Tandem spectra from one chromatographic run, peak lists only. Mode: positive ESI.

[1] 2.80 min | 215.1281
TALL (50-100%): 65.0575 / 141.1028 / 206.9075
MEDIUM (10-50%): 102.1095 / 187.1505

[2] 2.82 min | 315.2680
TALL (50-100%): 254.2125
MEDIUM (10-50%): 315.2649

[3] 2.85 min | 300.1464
TALL (50-100%): 283.1938
MEDIUM (10-50%): 155.0519 / 198.2243 / 268.1895 / 269.2258 / 282.3536
SHORT (0-10%): 113.0792 / 133.0232 / 185.0972 / 199.2526 / 254.2883

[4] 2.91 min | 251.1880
TALL (50-100%): 117.1562 / 128.9788 / 175.1089 / 233.1927
MEDIUM (10-50%): 59.0594 / 135.1329 / 223.2461
SHORT (0-10%): 205.1441

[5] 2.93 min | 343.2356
TALL (50-100%): 201.1607 / 282.2440 / 343.2360
MEDIUM (10-50%): 116.0711 / 199.1450
SHORT (0-10%): 130.0871 / 197.1297

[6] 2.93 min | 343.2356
TALL (50-100%): 201.1267 / 282.3018
MEDIUM (10-50%): 199.1245
SHORT (0-10%): 116.0511 / 240.2608 / 283.2262

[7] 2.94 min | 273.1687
TALL (50-100%): 255.2334
MEDIUM (10-50%): 167.1921
SHORT (0-10%): 213.2190 / 241.2896

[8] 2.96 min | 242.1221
TALL (50-100%): 225.2331
MEDIUM (10-50%): 101.0979 / 171.2143 / 179.1373
SHORT (0-10%): 154.0136 / 170.0692 / 198.1958

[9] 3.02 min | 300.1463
TALL (50-100%): 300.1458
SHORT (0-10%): 208.0515 / 213.0881 / 215.9543 / 220.9956 / 227.0376 / 254.2131 / 255.1149 / 255.2145 / 255.7589 / 268.2622

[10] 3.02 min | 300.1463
TALL (50-100%): 254.2403
MEDIUM (10-50%): 282.1674 / 283.1615
SHORT (0-10%): 193.1274 / 265.2519

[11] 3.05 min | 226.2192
TALL (50-100%): 86.0991 / 150.1395 / 154.1787 / 166.1621 / 167.2188 / 192.2079 / 193.1823 / 209.2245
MEDIUM (10-50%): 71.9973 / 95.0953 / 136.1386 / 141.0651 / 190.1235 / 194.2167

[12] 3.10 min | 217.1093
TALL (50-100%): 155.0888 / 173.1639 / 199.2223
MEDIUM (10-50%): 89.1114 / 157.9405 / 168.0941 / 200.1731
SHORT (0-10%): 87.1138 / 128.8254 / 159.1655 / 189.2225

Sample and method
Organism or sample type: Homo sapiens
Mass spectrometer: LTQ Orbitrap Velos
Preparation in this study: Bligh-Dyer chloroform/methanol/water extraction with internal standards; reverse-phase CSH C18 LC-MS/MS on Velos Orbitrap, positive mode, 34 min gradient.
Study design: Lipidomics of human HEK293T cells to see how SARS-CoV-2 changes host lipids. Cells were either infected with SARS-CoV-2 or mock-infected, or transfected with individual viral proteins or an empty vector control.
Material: cells
Time: 48 h
Strain: HEK293T
Treatment: viral protein orf9c plasmid
Dataset: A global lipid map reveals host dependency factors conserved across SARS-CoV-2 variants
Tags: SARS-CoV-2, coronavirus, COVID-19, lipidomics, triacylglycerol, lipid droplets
